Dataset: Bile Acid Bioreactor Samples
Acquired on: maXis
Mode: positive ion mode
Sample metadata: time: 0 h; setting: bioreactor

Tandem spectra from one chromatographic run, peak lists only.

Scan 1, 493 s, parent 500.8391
mz:124.1243 ab:7
mz:133.0857 ab:6
mz:159.1015 ab:5
mz:160.9988 ab:5
mz:171.0625 ab:4
mz:239.2372 ab:6
mz:283.2614 ab:100
mz:284.2613 ab:9
mz:285.2678 ab:7
mz:329.1689 ab:4
mz:498.2882 ab:10

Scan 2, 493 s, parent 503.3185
mz:87.0422 ab:2
mz:95.0909 ab:2
mz:109.1027 ab:2
mz:131.0691 ab:2
mz:157.0835 ab:2
mz:193.0035 ab:2
mz:215.1316 ab:2
mz:283.2633 ab:59
mz:284.2696 ab:17
mz:313.2650 ab:2
mz:327.2875 ab:2
mz:368.2489 ab:2
mz:394.9181 ab:2
mz:503.3193 ab:100

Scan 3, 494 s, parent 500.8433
mz:89.0569 ab:4
mz:133.0870 ab:13
mz:155.0920 ab:3
mz:226.9548 ab:5
mz:283.2644 ab:100
mz:284.2650 ab:11
mz:349.1898 ab:3
mz:350.1895 ab:3
mz:377.1580 ab:3
mz:377.2169 ab:8

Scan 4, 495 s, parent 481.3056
mz:89.0605 ab:8
mz:102.0678 ab:3
mz:133.0851 ab:3
mz:142.0935 ab:4
mz:161.0608 ab:3
mz:221.1395 ab:5
mz:228.1304 ab:3
mz:229.0237 ab:4
mz:283.2631 ab:76
mz:284.2599 ab:10
mz:354.6999 ab:3
mz:481.3056 ab:100

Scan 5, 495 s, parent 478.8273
mz:87.0449 ab:4
mz:89.0642 ab:5
mz:127.0211 ab:5
mz:133.0875 ab:6
mz:134.0915 ab:6
mz:195.1173 ab:5
mz:221.1387 ab:5
mz:257.9053 ab:5
mz:283.2644 ab:100
mz:284.2625 ab:14
mz:339.9532 ab:5
mz:353.2681 ab:4
mz:364.1646 ab:5

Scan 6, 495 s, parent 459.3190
mz:89.0577 ab:10
mz:102.0654 ab:6
mz:133.0867 ab:11
mz:151.0689 ab:6
mz:236.9631 ab:5
mz:239.2497 ab:5
mz:283.2216 ab:5
mz:283.2627 ab:100
mz:284.2661 ab:28
mz:299.1042 ab:5
mz:459.3163 ab:11

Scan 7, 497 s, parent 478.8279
mz:81.0671 ab:6
mz:133.0890 ab:11
mz:146.9402 ab:4
mz:149.0194 ab:4
mz:149.1255 ab:4
mz:251.0587 ab:5
mz:283.2630 ab:100
mz:284.2680 ab:18
mz:363.1747 ab:6
mz:364.1098 ab:4

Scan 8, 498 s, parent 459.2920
mz:81.0677 ab:4
mz:113.0578 ab:4
mz:115.0751 ab:4
mz:123.0599 ab:6
mz:133.0879 ab:8
mz:135.0063 ab:4
mz:283.2636 ab:100
mz:284.2715 ab:23
mz:309.1137 ab:3
mz:457.3510 ab:17

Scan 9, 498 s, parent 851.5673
mz:155.0069 ab:2
mz:851.5670 ab:100

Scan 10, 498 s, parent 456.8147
mz:89.0626 ab:11
mz:109.0963 ab:6
mz:111.0801 ab:5
mz:133.0877 ab:7
mz:177.1109 ab:10
mz:180.8843 ab:4
mz:216.1809 ab:5
mz:240.2412 ab:5
mz:283.2614 ab:100
mz:284.2603 ab:16

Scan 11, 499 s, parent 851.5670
mz:283.2641 ab:1
mz:851.5708 ab:100

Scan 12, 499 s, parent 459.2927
mz:89.0585 ab:4
mz:90.0586 ab:4
mz:98.9749 ab:5
mz:133.0854 ab:7
mz:164.1042 ab:5
mz:177.1105 ab:8
mz:283.2618 ab:100
mz:284.2625 ab:24
mz:398.1671 ab:4
mz:457.3531 ab:10
mz:459.2979 ab:89

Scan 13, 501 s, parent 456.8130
mz:89.0612 ab:14
mz:113.1277 ab:13
mz:251.0400 ab:12
mz:277.0914 ab:12
mz:283.1736 ab:10
mz:283.2665 ab:100
mz:284.2735 ab:26
mz:285.2372 ab:12
mz:351.0145 ab:10

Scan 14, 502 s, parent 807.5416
mz:283.2626 ab:1
mz:807.5434 ab:100

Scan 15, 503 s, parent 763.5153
mz:190.9197 ab:2
mz:763.5166 ab:100

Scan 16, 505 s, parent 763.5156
mz:283.2630 ab:1
mz:763.5168 ab:100

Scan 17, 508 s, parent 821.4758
mz:140.0668 ab:7
mz:763.5179 ab:100
mz:764.5172 ab:49
mz:765.5213 ab:11
mz:821.4780 ab:10

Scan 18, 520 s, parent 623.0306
mz:291.9411 ab:5
mz:331.9508 ab:6
mz:351.9624 ab:9
mz:393.9730 ab:14
mz:413.9792 ab:11
mz:415.9735 ab:13
mz:455.9899 ab:18
mz:457.9831 ab:7
mz:475.9948 ab:15
mz:477.9906 ab:29
mz:540.0078 ab:83
mz:541.0131 ab:13
mz:558.0157 ab:23
mz:623.0328 ab:100

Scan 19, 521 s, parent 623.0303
mz:125.9896 ab:6
mz:331.9567 ab:12
mz:351.9584 ab:12
mz:393.9711 ab:23
mz:413.9815 ab:10
mz:415.9717 ab:16
mz:455.9883 ab:20
mz:475.9947 ab:28
mz:477.9908 ab:47
mz:478.9878 ab:6
mz:540.0062 ab:100
mz:541.0052 ab:14
mz:558.0183 ab:29
mz:623.0314 ab:100

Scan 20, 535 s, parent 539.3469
mz:89.0596 ab:6
mz:135.1103 ab:6
mz:146.9726 ab:6
mz:165.9236 ab:5
mz:199.1043 ab:5
mz:200.9506 ab:6
mz:247.0437 ab:5
mz:311.2936 ab:62
mz:312.3004 ab:29
mz:313.2981 ab:9
mz:355.0633 ab:6
mz:371.1099 ab:6
mz:537.3600 ab:6
mz:539.3494 ab:100

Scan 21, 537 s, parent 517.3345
mz:133.0947 ab:8
mz:181.1134 ab:6
mz:190.0451 ab:5
mz:311.2960 ab:59
mz:312.2959 ab:15
mz:379.2705 ab:5
mz:381.3004 ab:10
mz:492.3706 ab:6
mz:497.3366 ab:5
mz:517.3359 ab:100

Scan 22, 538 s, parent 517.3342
mz:87.0464 ab:2
mz:89.0617 ab:2
mz:124.0777 ab:2
mz:133.0851 ab:3
mz:146.0271 ab:2
mz:188.1020 ab:2
mz:240.9979 ab:2
mz:283.1758 ab:2
mz:311.2946 ab:30
mz:312.2984 ab:6
mz:313.3097 ab:2
mz:315.0114 ab:2
mz:381.3001 ab:6
mz:517.3354 ab:100

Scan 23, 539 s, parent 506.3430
mz:99.0855 ab:6
mz:117.9625 ab:7
mz:137.0614 ab:7
mz:189.9939 ab:6
mz:214.0710 ab:6
mz:290.1785 ab:5
mz:311.2924 ab:100
mz:312.2946 ab:11
mz:313.2910 ab:5
mz:381.2970 ab:8

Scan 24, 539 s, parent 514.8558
mz:87.0438 ab:6
mz:177.1161 ab:9
mz:223.2009 ab:5
mz:311.2929 ab:100
mz:312.3005 ab:8
mz:313.3043 ab:10
mz:381.3018 ab:9
mz:513.3380 ab:9

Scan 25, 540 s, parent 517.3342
mz:117.0933 ab:3
mz:123.0801 ab:1
mz:146.0259 ab:2
mz:166.0907 ab:1
mz:177.0685 ab:2
mz:311.2942 ab:40
mz:312.2927 ab:7
mz:314.3012 ab:2
mz:382.3004 ab:2
mz:517.3377 ab:100

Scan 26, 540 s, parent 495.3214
mz:133.0853 ab:6
mz:233.0049 ab:3
mz:284.9771 ab:3
mz:311.2958 ab:49
mz:312.3034 ab:12
mz:313.3089 ab:3
mz:495.3219 ab:100

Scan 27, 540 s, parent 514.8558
mz:95.0861 ab:8
mz:176.0706 ab:15
mz:215.0746 ab:7
mz:266.9545 ab:7
mz:302.8021 ab:8
mz:311.2938 ab:100
mz:312.3008 ab:21

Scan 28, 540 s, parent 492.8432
mz:95.0845 ab:8
mz:109.1009 ab:7
mz:133.0831 ab:8
mz:310.8321 ab:7
mz:311.2972 ab:100
mz:312.3057 ab:13
mz:313.2992 ab:9
mz:391.8270 ab:10
mz:463.2480 ab:6

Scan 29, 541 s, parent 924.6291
mz:412.1533 ab:3
mz:652.9995 ab:3
mz:922.0072 ab:7
mz:924.6309 ab:100

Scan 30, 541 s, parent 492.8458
mz:133.0864 ab:10
mz:144.0767 ab:8
mz:260.8499 ab:5
mz:267.2615 ab:8
mz:311.2951 ab:100
mz:312.2956 ab:9
